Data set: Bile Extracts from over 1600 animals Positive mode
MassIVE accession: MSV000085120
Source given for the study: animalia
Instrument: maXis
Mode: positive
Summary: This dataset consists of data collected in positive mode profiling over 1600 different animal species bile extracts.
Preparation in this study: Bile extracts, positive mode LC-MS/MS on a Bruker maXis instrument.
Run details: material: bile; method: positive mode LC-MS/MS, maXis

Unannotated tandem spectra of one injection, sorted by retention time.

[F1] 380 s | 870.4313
[104.1052] 18; [113.0570] 16; [133.0179] 17; [133.1009] 20; [165.0875] 18; [184.0390] 20; [184.0749] 51; [198.0491] 18; [210.0381] 119; [247.1685] 19; [247.2007] 16; [254.0827] 17; [291.2301] 19; [341.3077] 30; [366.1826] 16; [443.1511] 16; [468.3042] 16; [504.2661] 19; [560.2546] 20; [849.4638] 17; [851.4395] 17; [870.4302] 1000.

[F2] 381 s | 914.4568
[147.9704] 42; [152.0435] 38; [210.0453] 189; [239.0984] 42; [246.2453] 40; [252.0922] 43; [254.0693] 37; [283.0207] 39; [283.1078] 35; [291.2314] 61; [337.2524] 43; [383.3021] 39; [395.2313] 53; [396.1345] 35; [450.2681] 42; [462.2735] 39; [484.3075] 37; [513.3458] 47; [782.4022] 43; [893.4044] 43; [894.4719] 62; [914.4565] 1000.

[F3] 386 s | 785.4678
[184.0743] 954; [185.0758] 38; [782.3777] 50; [785.4670] 1000.

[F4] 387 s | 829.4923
[103.0327] 11; [104.1091] 15; [119.0486] 12; [142.9435] 12; [163.0671] 12; [181.1297] 11; [184.0732] 168; [185.0807] 26; [210.0452] 13; [291.2235] 17; [292.2473] 16; [462.2115] 15; [487.2787] 13; [546.3321] 16; [763.3822] 25; [763.4263] 26; [771.5012] 13; [826.3459] 40; [826.4182] 76; [827.3057] 15; [827.3875] 47; [829.4952] 1000.

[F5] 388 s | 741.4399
[103.0458] 14; [177.1142] 9; [184.0668] 10; [210.0514] 7; [221.0724] 6; [248.1996] 6; [292.2417] 11; [335.2456] 5; [337.2527] 7; [413.3510] 6; [487.2768] 9; [488.2836] 6; [560.2628] 7; [675.3696] 7; [683.3438] 7; [683.4302] 26; [684.4504] 10; [726.4213] 5; [738.3403] 14; [739.3437] 10; [741.4388] 1000.

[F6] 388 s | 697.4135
[103.0096] 5; [104.0424] 5; [164.1578] 10; [184.0697] 11; [199.0730] 5; [211.1041] 5; [217.1695] 5; [293.2350] 7; [315.0987] 5; [345.1485] 5; [409.2872] 12; [555.3517] 6; [560.2593] 15; [561.2231] 6; [611.3091] 8; [614.2574] 5; [625.3163] 5; [639.4060] 41; [640.4220] 12; [694.3184] 5; [697.4135] 1000.

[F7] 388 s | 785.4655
[184.0749] 1000; [185.0790] 43; [785.4660] 654.

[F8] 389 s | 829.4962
[114.1152] 36; [120.0074] 36; [184.0744] 584; [239.0805] 39; [279.1599] 49; [291.2250] 54; [341.3169] 59; [359.0340] 42; [389.0662] 37; [413.1729] 56; [526.3025] 75; [620.2557] 36; [653.5892] 40; [704.3956] 37; [763.4130] 63; [764.4512] 75; [826.3345] 81; [826.4019] 217; [827.2438] 68; [827.4207] 103; [829.4894] 1000.

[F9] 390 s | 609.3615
[104.1072] 26; [147.9991] 22; [177.1178] 26; [184.0796] 38; [199.0963] 27; [239.0944] 24; [331.1658] 22; [353.1663] 21; [361.1204] 22; [385.3596] 21; [417.3252] 21; [451.2733] 22; [492.2532] 21; [547.3525] 35; [551.2278] 25; [551.3482] 112; [552.3932] 27; [607.2235] 33; [609.3596] 1000.

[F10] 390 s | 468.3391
[98.9881] 45; [155.0155] 74; [176.1030] 55; [294.3115] 1000; [295.3168] 162; [312.3166] 139; [313.3193] 61; [392.2888] 51; [466.3057] 78.

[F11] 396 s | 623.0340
[204.9759] 56; [247.9319] 45; [289.9473] 87; [291.9429] 41; [331.9528] 138; [351.9561] 96; [353.9583] 44; [371.9681] 43; [373.9662] 66; [393.9701] 231; [395.9661] 77; [413.9750] 143; [415.9707] 141; [455.9874] 194; [457.9898] 45; [475.9898] 225; [477.9890] 393; [478.9943] 47; [540.0047] 1000; [541.0115] 122; [558.0169] 298; [623.0311] 803.

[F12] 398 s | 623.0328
[204.9726] 44; [247.9322] 45; [269.9359] 42; [287.9381] 40; [289.9434] 76; [329.9557] 58; [331.9527] 94; [351.9595] 75; [353.9543] 62; [373.9708] 40; [391.9791] 42; [393.9705] 228; [413.9742] 144; [415.9723] 118; [455.9876] 227; [457.9814] 69; [475.9893] 224; [477.9890] 428; [540.0074] 1000; [541.0087] 132; [558.0131] 321; [623.0340] 776.

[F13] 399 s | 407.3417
[184.0309] 54; [184.0737] 1000; [185.0754] 107; [264.2700] 439; [265.2720] 90.

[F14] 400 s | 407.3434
[184.0738] 1000; [185.0779] 122; [264.2679] 534; [265.2643] 94.

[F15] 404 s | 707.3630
[104.1035] 51; [118.0880] 36; [142.9474] 33; [145.0782] 33; [163.0961] 34; [184.0731] 169; [253.0884] 38; [267.1999] 33; [274.0977] 33; [321.0881] 38; [344.2210] 36; [508.2475] 34; [509.2392] 43; [561.2554] 37; [587.4092] 46; [644.0323] 35; [707.3636] 1000.

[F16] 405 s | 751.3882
[95.0885] 33; [131.0804] 32; [168.0711] 33; [184.0743] 141; [185.1389] 31; [208.0932] 31; [314.9762] 34; [372.2696] 31; [429.2335] 30; [561.2711] 38; [577.4677] 47; [577.5340] 32; [578.5284] 66; [631.4586] 40; [751.3896] 1000.

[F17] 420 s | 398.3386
[125.0002] 108; [135.0034] 43; [175.1490] 69; [184.0376] 69; [184.0736] 1000; [185.0516] 63; [185.0803] 53; [186.0760] 59; [187.0776] 48; [187.1531] 49; [199.1402] 47; [214.1349] 56; [250.2542] 117; [255.2094] 59; [264.2607] 440; [265.2663] 93; [266.2823] 59.

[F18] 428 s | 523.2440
[103.0739] 43; [104.1052] 126; [142.9394] 1000; [144.9361] 46; [148.0035] 57; [160.9488] 76; [184.0123] 46; [184.0752] 542; [185.0802] 47; [350.3096] 44; [360.2233] 46.

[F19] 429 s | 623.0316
[289.9454] 85; [290.9298] 90; [309.9561] 58; [329.9574] 79; [331.9555] 138; [351.9640] 124; [353.9578] 74; [373.9653] 60; [391.9782] 58; [393.9709] 312; [395.9672] 101; [413.9681] 184; [415.9613] 153; [455.9875] 231; [457.9823] 67; [475.9930] 248; [477.9889] 427; [540.0079] 959; [540.9651] 64; [541.0151] 139; [558.0213] 424; [623.0296] 1000.

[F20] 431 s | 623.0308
[184.0750] 84; [287.9469] 72; [289.9414] 80; [331.9501] 84; [351.9570] 78; [352.9482] 85; [353.9565] 63; [393.9645] 232; [395.9627] 73; [411.9769] 58; [413.9739] 104; [415.9765] 120; [416.9542] 54; [455.9913] 217; [456.9822] 53; [457.9829] 57; [475.9932] 211; [477.9858] 391; [540.0080] 997; [541.0029] 129; [558.0159] 420; [623.0295] 1000.

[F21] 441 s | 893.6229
[119.0880] 54; [146.9875] 66; [184.0749] 1000; [185.0792] 160; [187.1543] 71; [204.0876] 109; [355.0715] 61; [560.2673] 55; [580.2465] 54; [614.4214] 114; [652.5524] 145; [652.6123] 165; [653.6087] 64; [776.4602] 73; [776.5908] 208; [777.6018] 201; [810.5988] 88; [835.6534] 346; [836.6868] 143; [837.6767] 109.

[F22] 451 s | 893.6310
[126.0625] 49; [146.9859] 95; [147.1184] 53; [183.1564] 46; [184.0721] 1000; [204.0933] 106; [652.5928] 160; [652.6442] 73; [653.6047] 71; [654.6089] 76; [776.5392] 107; [776.6029] 305; [777.5913] 140; [828.4561] 59; [835.4248] 48; [835.5333] 47; [835.5796] 85; [835.6572] 438; [836.5298] 48; [836.6627] 116; [837.6840] 70; [890.6368] 49.

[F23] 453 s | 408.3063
[125.0022] 71; [184.0738] 1000; [185.0752] 61; [250.1761] 51; [264.2670] 506; [265.2706] 103.

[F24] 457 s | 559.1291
[158.9656] 11; [184.0638] 8; [223.0697] 19; [224.0697] 12; [225.0500] 18; [226.0444] 18; [227.0394] 22; [283.0474] 8; [285.0081] 17; [286.0136] 8; [286.9915] 8; [299.0431] 11; [299.0632] 15; [300.0660] 16; [301.0483] 17; [302.0493] 10; [302.0699] 11; [303.0190] 10; [356.0699] 21; [357.0660] 20; [359.0767] 12; [559.1306] 1000.

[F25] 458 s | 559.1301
[105.0695] 7; [195.1111] 8; [223.0686] 18; [224.0650] 9; [225.0506] 24; [226.0468] 18; [227.0329] 10; [228.0421] 7; [268.9896] 9; [285.0113] 13; [286.0017] 13; [287.0113] 17; [299.0666] 12; [300.0609] 10; [301.0626] 25; [302.9860] 8; [305.0332] 14; [356.0775] 10; [357.0612] 11; [358.0700] 13; [360.9781] 7; [559.1299] 1000.

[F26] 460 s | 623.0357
[269.9442] 72; [289.9350] 61; [309.9507] 56; [329.9628] 55; [331.9528] 189; [351.9560] 112; [353.9536] 78; [391.9792] 58; [393.9698] 242; [413.9756] 214; [415.9674] 97; [455.9872] 212; [457.9840] 65; [475.9599] 77; [475.9976] 230; [477.9902] 306; [478.9858] 83; [540.0034] 1000; [541.0091] 124; [557.9782] 147; [558.0205] 303; [623.0316] 857.

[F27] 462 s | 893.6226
[104.1121] 52; [146.9771] 117; [184.0741] 1000; [185.0715] 46; [204.0867] 78; [560.2687] 55; [652.5996] 101; [653.6041] 99; [776.5981] 313; [777.5851] 87; [835.6294] 155; [835.6767] 242; [836.6917] 125; [837.6849] 47.

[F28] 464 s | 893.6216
[184.0737] 1000; [185.0771] 72; [204.0855] 47; [560.2587] 50; [652.5248] 58; [652.6010] 121; [653.6014] 49; [776.4824] 40; [776.5228] 52; [776.6035] 211; [777.6011] 109; [778.5687] 44; [835.6707] 180; [836.6689] 103; [837.6824] 41.

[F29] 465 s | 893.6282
[125.0038] 71; [146.9728] 47; [146.9893] 49; [184.0744] 1000; [185.0745] 51; [186.0848] 51; [204.0852] 53; [206.0571] 57; [207.9947] 66; [652.4983] 46; [652.5987] 295; [653.6063] 82; [776.4680] 78; [776.5317] 125; [776.5914] 291; [777.6284] 108; [835.6132] 149; [835.6646] 230; [836.5914] 50; [836.6372] 109; [836.6770] 132; [837.6625] 79.

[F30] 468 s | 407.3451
[184.0733] 1000; [185.0776] 56; [264.2675] 407; [265.2734] 103.
